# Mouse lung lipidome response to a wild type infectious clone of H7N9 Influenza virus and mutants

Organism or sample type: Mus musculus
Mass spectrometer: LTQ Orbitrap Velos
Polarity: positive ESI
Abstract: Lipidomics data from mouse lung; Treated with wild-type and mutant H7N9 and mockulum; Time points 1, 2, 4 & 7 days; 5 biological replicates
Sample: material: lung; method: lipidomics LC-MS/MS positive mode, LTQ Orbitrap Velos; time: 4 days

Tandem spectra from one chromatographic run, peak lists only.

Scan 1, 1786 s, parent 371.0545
<peaks>
328.983(100)
355.081(89)
259.153(33)
194.970(20)
353.145(20)
311.149(15)
294.983(11)
241.154(10)
147.058(8)
128.980(7)
268.759(6)
326.263(3)
237.121(2)
252.996(2)
313.172(2)
161.096(2)
</peaks>

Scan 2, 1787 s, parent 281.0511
<peaks>
263.165(100)
245.277(17)
235.186(17)
264.193(15)
221.127(10)
163.107(9)
239.220(8)
165.136(7)
223.126(7)
225.065(7)
197.114(6)
249.146(6)
104.998(6)
151.035(6)
237.170(6)
123.142(4)
127.149(4)
169.095(4)
199.036(3)
179.231(3)
137.149(3)
185.113(3)
</peaks>

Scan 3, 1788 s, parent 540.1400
<peaks>
523.256(100)
477.389(61)
522.494(51)
495.431(41)
507.154(26)
521.627(24)
459.425(14)
480.264(10)
479.396(9)
283.155(8)
531.740(8)
482.440(7)
506.086(7)
435.340(6)
494.371(6)
466.340(5)
508.083(5)
123.036(4)
449.506(4)
524.184(4)
339.311(4)
504.355(4)
</peaks>

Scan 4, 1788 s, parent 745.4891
<peaks>
184.073(100)
219.174(20)
745.489(14)
681.260(8)
239.871(8)
152.191(7)
95.949(7)
337.118(7)
547.111(7)
333.033(6)
150.950(6)
455.170(6)
484.292(6)
206.945(6)
515.099(6)
143.168(6)
553.221(6)
351.225(6)
596.310(6)
117.070(6)
548.884(6)
527.875(5)
</peaks>

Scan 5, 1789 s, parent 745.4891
<peaks>
219.116(100)
728.493(41)
727.580(35)
672.437(8)
685.571(8)
687.448(7)
560.356(7)
647.607(7)
682.572(7)
709.201(5)
460.520(4)
184.010(4)
504.230(4)
483.313(4)
422.339(3)
629.651(3)
657.422(3)
403.469(3)
604.673(3)
633.575(3)
700.495(3)
621.738(3)
</peaks>

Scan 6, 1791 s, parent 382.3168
<peaks>
103.050(100)
364.342(73)
341.195(67)
323.291(65)
175.074(57)
322.132(29)
337.354(24)
336.706(21)
365.216(15)
319.293(8)
100.107(7)
346.400(7)
376.676(5)
339.158(5)
123.054(4)
152.160(4)
311.253(4)
111.104(4)
283.337(4)
338.333(4)
348.238(4)
176.057(4)
</peaks>

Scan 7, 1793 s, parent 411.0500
<peaks>
217.018(100)
329.243(15)
231.078(6)
355.203(5)
175.016(2)
369.125(2)
</peaks>

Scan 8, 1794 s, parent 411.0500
<peaks>
216.984(100)
355.206(48)
329.222(12)
393.168(10)
392.355(2)
394.158(2)
</peaks>

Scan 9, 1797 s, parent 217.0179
<peaks>
175.935(100)
155.033(82)
199.052(65)
157.056(52)
173.097(42)
175.113(15)
200.133(12)
157.926(12)
147.092(10)
129.053(9)
115.037(9)
161.104(9)
189.070(9)
198.130(7)
185.082(6)
143.030(5)
122.932(4)
159.049(3)
183.119(3)
130.161(3)
109.038(3)
156.078(3)
</peaks>

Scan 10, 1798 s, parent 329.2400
<peaks>
252.954(100)
250.930(46)
311.107(30)
312.257(13)
284.169(10)
269.229(9)
176.953(8)
254.117(7)
255.145(7)
175.056(6)
251.949(5)
283.299(4)
137.089(4)
197.065(4)
287.123(4)
183.121(4)
195.097(4)
273.185(3)
239.183(3)
181.139(3)
256.020(3)
171.198(2)
</peaks>

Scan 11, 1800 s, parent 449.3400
<peaks>
431.291(100)
404.293(32)
389.334(28)
432.233(26)
433.187(21)
391.308(13)
386.327(11)
417.425(10)
390.336(9)
290.148(9)
309.141(8)
291.157(7)
403.358(7)
413.456(7)
368.214(7)
351.352(7)
405.283(6)
335.374(6)
393.169(6)
367.434(5)
387.395(5)
171.862(5)
</peaks>

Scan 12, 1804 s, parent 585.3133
<peaks>
194.980(100)
567.560(45)
540.356(24)
568.525(18)
522.344(15)
525.325(14)
509.373(12)
453.451(11)
372.263(10)
504.551(10)
527.321(10)
511.315(9)
373.157(9)
566.671(8)
341.349(8)
577.059(7)
549.368(7)
500.256(7)
357.098(7)
355.303(7)
301.319(6)
523.381(6)
</peaks>

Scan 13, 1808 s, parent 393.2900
<peaks>
281.083(100)
149.941(63)
280.090(61)
148.967(58)
150.934(43)
113.071(28)
375.288(25)
114.141(24)
263.167(20)
262.106(17)
154.936(16)
279.107(16)
166.944(15)
168.019(12)
168.944(11)
261.192(8)
333.202(3)
115.121(3)
123.133(3)
109.139(2)
239.246(2)
348.261(2)
</peaks>

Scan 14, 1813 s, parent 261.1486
<peaks>
243.151(100)
244.155(32)
201.099(30)
217.098(13)
203.207(12)
219.109(11)
179.085(10)
149.136(9)
226.152(9)
135.033(8)
161.103(8)
201.920(7)
139.095(6)
163.007(6)
231.127(6)
144.952(6)
240.980(6)
171.121(5)
199.057(5)
225.285(4)
160.043(4)
175.194(4)
</peaks>

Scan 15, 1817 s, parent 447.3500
<peaks>
289.068(100)
431.089(78)
141.051(63)
307.229(30)
402.255(26)
429.255(22)
99.085(14)
388.408(10)
430.336(10)
335.141(9)
148.983(8)
384.275(8)
387.274(6)
403.360(6)
343.043(5)
167.059(5)
137.075(3)
287.197(3)
401.427(3)
373.343(3)
411.338(2)
292.004(2)
</peaks>

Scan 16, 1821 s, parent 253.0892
<peaks>
235.163(100)
210.987(46)
194.983(32)
217.193(28)
207.149(12)
193.029(12)
197.110(10)
169.023(8)
236.080(5)
175.148(5)
177.037(4)
137.112(4)
123.063(3)
127.149(3)
109.111(3)
121.118(3)
165.047(3)
151.076(3)
225.054(3)
161.145(2)
179.032(2)
187.136(2)
</peaks>

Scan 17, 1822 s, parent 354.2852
<peaks>
103.063(100)
175.022(72)
337.203(35)
336.367(8)
266.970(8)
309.087(4)
</peaks>

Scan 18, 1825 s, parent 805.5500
<peaks>
414.310(100)
415.291(55)
413.288(50)
787.586(19)
620.701(13)
664.721(8)
788.564(6)
746.625(6)
719.608(4)
606.754(4)
184.054(3)
521.415(3)
665.538(3)
416.202(3)
707.700(2)
769.806(2)
744.974(2)
720.518(2)
615.593(2)
605.648(2)
</peaks>

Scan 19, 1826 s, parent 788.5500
<peaks>
603.564(100)
770.494(19)
183.965(15)
485.388(6)
647.603(3)
</peaks>

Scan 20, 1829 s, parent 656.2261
<peaks>
371.090(100)
445.121(54)
355.062(36)
593.227(27)
223.104(26)
207.043(9)
638.573(6)
592.397(6)
297.141(5)
429.199(4)
389.177(4)
639.439(3)
431.114(3)
372.189(3)
281.155(2)
</peaks>

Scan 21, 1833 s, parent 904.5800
<peaks>
886.636(100)
887.756(51)
817.562(50)
868.465(30)
719.688(29)
856.644(27)
843.216(24)
844.817(24)
845.536(19)
870.477(18)
848.117(16)
860.131(16)
800.504(14)
854.492(13)
814.856(13)
869.579(13)
620.115(12)
764.056(12)
654.284(12)
861.611(12)
810.478(12)
858.641(12)
</peaks>

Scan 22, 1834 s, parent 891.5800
<peaks>
873.764(100)
861.690(71)
706.661(66)
804.465(63)
845.701(52)
770.677(50)
524.424(40)
607.313(39)
219.194(35)
831.724(33)
608.357(31)
506.306(28)
874.651(25)
525.390(23)
787.717(22)
648.223(21)
496.405(19)
805.670(19)
604.324(18)
832.726(18)
815.668(17)
750.760(17)
</peaks>

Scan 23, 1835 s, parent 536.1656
<peaks>
299.062(100)
281.051(73)
149.045(55)
415.037(48)
344.976(22)
359.029(15)
167.056(12)
221.084(11)
341.018(11)
223.064(9)
239.095(7)
326.966(6)
225.043(4)
147.066(3)
503.109(2)
100.112(2)
</peaks>

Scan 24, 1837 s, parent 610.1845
<peaks>
355.070(100)
285.010(31)
221.084(29)
299.062(19)
149.045(17)
281.051(13)
239.095(13)
400.985(10)
415.037(8)
418.995(7)
344.976(5)
266.999(5)
167.056(3)
225.043(3)
</peaks>

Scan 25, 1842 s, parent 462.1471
<peaks>
445.129(100)
444.398(19)
399.201(8)
417.253(7)
443.371(5)
446.010(3)
427.388(2)
402.191(2)
</peaks>

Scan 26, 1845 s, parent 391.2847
<peaks>
148.987(100)
279.122(85)
113.085(34)
261.067(26)
167.002(20)
71.085(12)
233.068(5)
279.784(4)
373.345(4)
289.260(3)
</peaks>

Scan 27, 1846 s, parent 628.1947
<peaks>
341.282(100)
342.305(31)
610.634(29)
611.566(15)
371.214(14)
609.681(13)
355.249(10)
583.375(10)
269.322(9)
223.219(7)
565.533(7)
445.116(6)
564.561(4)
447.160(4)
395.223(4)
570.420(4)
592.595(4)
439.495(4)
433.157(4)
339.359(4)
593.427(4)
415.477(4)
</peaks>

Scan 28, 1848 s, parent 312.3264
<peaks>
294.255(100)
295.267(48)
267.277(25)
252.159(15)
253.246(14)
276.182(11)
183.149(11)
256.295(10)
270.182(8)
227.121(7)
257.003(6)
194.219(6)
151.179(6)
210.205(5)
266.269(5)
255.152(5)
152.113(5)
296.359(5)
238.300(4)
207.148(4)
271.038(3)
184.123(3)
</peaks>

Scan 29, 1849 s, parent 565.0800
<peaks>
371.061(100)
547.479(34)
546.585(19)
505.310(18)
548.553(10)
477.155(8)
522.884(6)
476.291(6)
371.875(5)
506.894(5)
529.559(5)
519.560(4)
520.559(4)
253.192(4)
451.450(4)
455.026(4)
491.367(4)
488.977(3)
475.158(3)
343.108(3)
355.304(3)
502.539(3)
</peaks>

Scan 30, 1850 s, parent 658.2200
<peaks>
373.043(100)
595.260(85)
371.160(57)
447.144(53)
640.601(50)
357.131(40)
372.118(34)
641.610(31)
355.067(31)
223.090(30)
224.972(23)
356.134(20)
445.215(17)
374.202(16)
593.810(14)
598.410(13)
613.583(10)
600.528(10)
298.116(10)
459.297(10)
639.795(10)
622.663(10)
</peaks>
